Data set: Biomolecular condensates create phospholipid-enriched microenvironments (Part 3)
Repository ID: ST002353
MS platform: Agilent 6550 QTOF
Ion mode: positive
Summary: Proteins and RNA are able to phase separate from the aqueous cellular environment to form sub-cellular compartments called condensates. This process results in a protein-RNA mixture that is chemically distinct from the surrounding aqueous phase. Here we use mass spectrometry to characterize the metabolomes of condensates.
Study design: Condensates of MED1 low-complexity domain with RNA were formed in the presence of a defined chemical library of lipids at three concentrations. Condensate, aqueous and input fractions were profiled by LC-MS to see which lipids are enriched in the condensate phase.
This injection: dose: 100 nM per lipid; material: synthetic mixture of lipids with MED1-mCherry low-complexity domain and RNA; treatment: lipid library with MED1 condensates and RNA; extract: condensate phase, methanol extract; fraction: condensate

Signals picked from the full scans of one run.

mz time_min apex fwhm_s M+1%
164.092 2.74 5.6e4 16 -
176.092 2.76 2.8e5 14 11
192.088 2.77 1.1e6 16 8
158.082 2.77 1.8e5 16 -
218.104 2.81 4.3e4 18 -
174.077 2.82 1.3e6 14 8
195.124 2.84 6.4e5 12 10
217.105 2.85 5.4e4 12 -
225.149 2.85 4.7e4 20 -
295.198 2.85 4.5e4 17 -
134.081 2.87 5.8e4 13 -
212.151 2.87 4.6e4 11 -
259.131 2.89 5.5e4 9 -
293.174 2.90 2.0e6 22 -
237.113 2.90 4.7e5 19 15
251.237 2.90 9.2e4 16 21
209.126 3.00 5.9e4 13 -
277.199 3.02 1.3e5 16 -
139.058 3.04 6.8e4 15 -
158.089 3.05 1.5e5 15 -
307.118 3.05 9.4e4 56 -
121.051 3.05 4.4e4 12 -
259.138 3.07 5.4e4 17 -
260.166 3.10 4.5e4 232 -
235.101 3.12 2.3e5 16 -
129.073 3.12 4.6e4 16 -
159.086 3.14 9.4e4 13 -
143.089 3.14 4.3e4 14 -
187.079 3.15 1.3e5 16 -
132.073 3.15 5.3e4 16 -
189.095 3.17 2.9e5 16 9
160.068 3.17 1.4e5 16 -
131.089 3.17 6.9e4 16 -
292.123 3.19 4.4e4 15 -
247.101 3.20 4.4e4 16 -
245.115 3.29 5.8e4 13 -
239.152 3.32 1.7e6 18 11
256.178 3.32 4.5e5 19 13
261.133 3.32 1.0e5 15 -
250.130 3.42 8.3e4 19 -
131.082 3.57 7.5e4 217 -
716.524 3.57 4.3e4 66 -
149.092 3.62 4.9e4 17 -
187.072 3.63 1.4e5 338 -
189.087 3.65 3.2e5 307 9
129.066 3.67 4.5e4 227 -
220.171 3.68 4.5e4 116 -
227.176 3.80 9.7e4 25 -
300.203 3.85 2.5e6 19 13
283.177 3.87 1.7e6 19 13
133.072 3.87 4.5e4 22 -
305.158 3.88 1.5e5 19 15
294.209 4.11 1.3e5 5 -
295.104 4.23 3.5e5 314 -
208.119 4.29 4.4e4 16 -
247.093 4.31 5.5e4 274 -
159.077 4.34 1.1e5 194 -
327.202 4.56 4.6e5 22 16
349.184 4.58 6.9e4 21 -
344.229 4.59 2.8e6 21 15
160.061 4.67 1.4e5 280 -
294.209 4.79 1.3e5 5 -
266.212 4.87 4.7e4 189 -
265.140 4.92 7.1e4 17 -
172.097 4.96 8.3e4 19 -
215.103 5.12 9.8e4 19 -
371.228 5.32 7.4e4 19 24
744.554 5.32 7.1e4 25 47
388.256 5.34 1.2e6 17 18
716.523 5.37 8.9e4 22 40
718.538 5.40 7.2e4 24 42
690.508 5.45 1.0e5 20 40
292.114 5.62 7.5e4 72 -
571.431 5.77 4.8e4 16 60
516.302 5.85 7.2e4 15 27
432.282 5.95 7.2e5 15 20
593.443 6.16 6.1e4 14 71
194.103 6.18 5.9e4 12 -
321.130 6.28 1.8e5 14 15
560.328 6.36 1.0e5 13 27
210.080 6.41 8.3e4 8 -
294.209 6.43 1.1e5 7 -
476.308 6.48 4.9e5 12 22
279.207 6.53 2.1e5 71 17
615.457 6.53 8.3e4 13 65
453.344 6.66 1.1e5 18 30
604.354 6.83 1.1e5 11 34
637.470 6.83 8.2e4 13 71
294.209 6.89 1.1e5 15 -
295.201 6.89 5.0e4 226 -
141.066 6.89 4.9e4 16 -
520.334 6.97 3.2e5 12 24
293.101 7.01 1.7e7 320 13
143.082 7.07 7.2e4 274 -
277.192 7.09 1.3e6 69 17
659.483 7.14 7.4e4 13 73
921.244 7.16 1.1e5 18 34
317.057 7.16 6.7e4 17 -
134.081 7.22 3.3e5 12 7
648.380 7.24 1.1e5 10 30
564.360 7.42 2.5e5 12 26
681.496 7.42 7.5e4 12 79
166.086 7.49 7.0e4 10 -
235.093 7.57 4.7e5 34 -
235.180 7.57 6.5e4 65 -
692.407 7.64 7.9e4 11 37
236.096 7.64 4.4e4 36 -
703.509 7.67 6.3e4 12 73
371.076 7.72 1.0e5 178 -
566.427 7.75 5.0e4 10 38
608.386 7.83 1.8e5 12 32
194.103 7.87 3.7e6 9 7
148.097 7.87 4.5e4 10 -
259.130 7.88 5.3e4 11 -
205.082 7.90 1.1e5 10 -
221.060 7.93 1.6e5 10 9
132.102 7.95 1.0e5 9 -
424.270 7.95 5.3e4 9 -
736.433 8.02 5.3e4 11 32
371.327 8.07 9.1e4 10 26
176.056 8.10 3.0e5 17 7
190.072 8.10 1.8e5 17 9
102.055 8.10 4.7e4 21 -
230.064 8.10 4.5e4 21 -
130.050 8.12 5.4e4 18 -
652.412 8.23 1.4e5 13 32
343.296 8.27 2.1e5 9 19
223.093 8.27 6.4e4 11 -
315.081 8.31 1.8e6 58 11
343.111 8.33 8.5e4 16 15
333.168 8.35 8.0e4 21 20
347.183 8.35 7.0e4 24 22
177.087 8.35 5.0e4 34 -
274.104 8.46 5.7e4 24 -
734.570 8.48 2.0e5 12 42
178.071 8.53 1.4e5 19 9
249.108 8.53 4.5e4 19 -
180.087 8.55 1.9e6 13 7
208.157 8.55 5.2e4 8 -
773.587 8.56 6.0e4 97 63
225.149 8.63 4.2e5 101 16
294.205 8.63 2.3e5 116 -
310.202 8.63 2.2e5 111 -
294.179 8.63 2.2e5 112 -
696.438 8.63 1.0e5 14 33
118.086 8.64 1.0e5 12 7
410.254 8.64 5.5e4 8 25
326.204 8.68 8.3e4 100 -
209.118 8.70 6.4e4 110 22
237.113 8.73 3.3e5 121 16
277.104 8.74 5.0e4 12 14
264.084 8.76 9.3e5 11 10
234.085 8.76 1.2e5 12 -
306.130 8.76 1.1e5 36 -
131.045 8.76 6.5e4 12 -
155.082 8.76 6.4e4 16 -
233.077 8.76 5.6e4 14 -
286.065 8.78 9.6e4 12 11
223.206 8.79 6.8e4 128 -
622.446 8.81 4.4e5 10 35
144.066 8.83 1.8e5 9 8
700.422 8.83 7.5e4 11 38
162.076 8.84 9.2e4 9 -
134.045 8.88 3.4e5 14 6
88.039 8.88 9.8e4 14 -
60.044 8.88 4.5e4 388 -
205.082 8.93 8.1e4 16 -
325.202 8.98 3.6e5 101 -
251.237 8.98 1.1e5 114 -
120.065 8.98 9.8e4 10 -
220.093 8.98 9.3e4 24 -
219.138 8.98 7.2e4 70 -
359.007 8.98 5.2e4 10 14
355.011 8.99 1.3e5 10 13
740.464 8.99 6.4e4 16 38
231.061 9.03 1.1e5 10 9
237.221 9.06 4.8e4 118 -
311.187 9.07 5.5e5 76 21
221.117 9.07 1.2e5 126 -
349.018 9.12 5.1e5 12 15
125.071 9.12 5.7e4 18 9
220.145 9.12 4.4e4 16 -
321.130 9.14 3.2e6 71 12
697.028 9.14 4.9e4 11 40
139.087 9.14 4.8e4 15 -
132.065 9.22 2.0e5 29 6
351.228 9.22 1.9e5 39 25
59.059 9.22 1.5e5 33 -
122.081 9.22 1.1e5 44 11
118.049 9.22 9.3e4 28 6
159.076 9.22 5.3e4 13 -
369.241 9.22 4.3e4 31 -
383.254 9.24 5.9e4 34 28
164.092 9.27 1.3e6 7 7
343.111 9.29 8.5e4 41 13
290.269 9.36 1.1e5 10 -
329.097 9.39 1.9e6 28 12
291.130 9.39 4.7e4 15 -
385.091 9.42 1.5e5 28 -
307.116 9.46 2.1e7 29 16
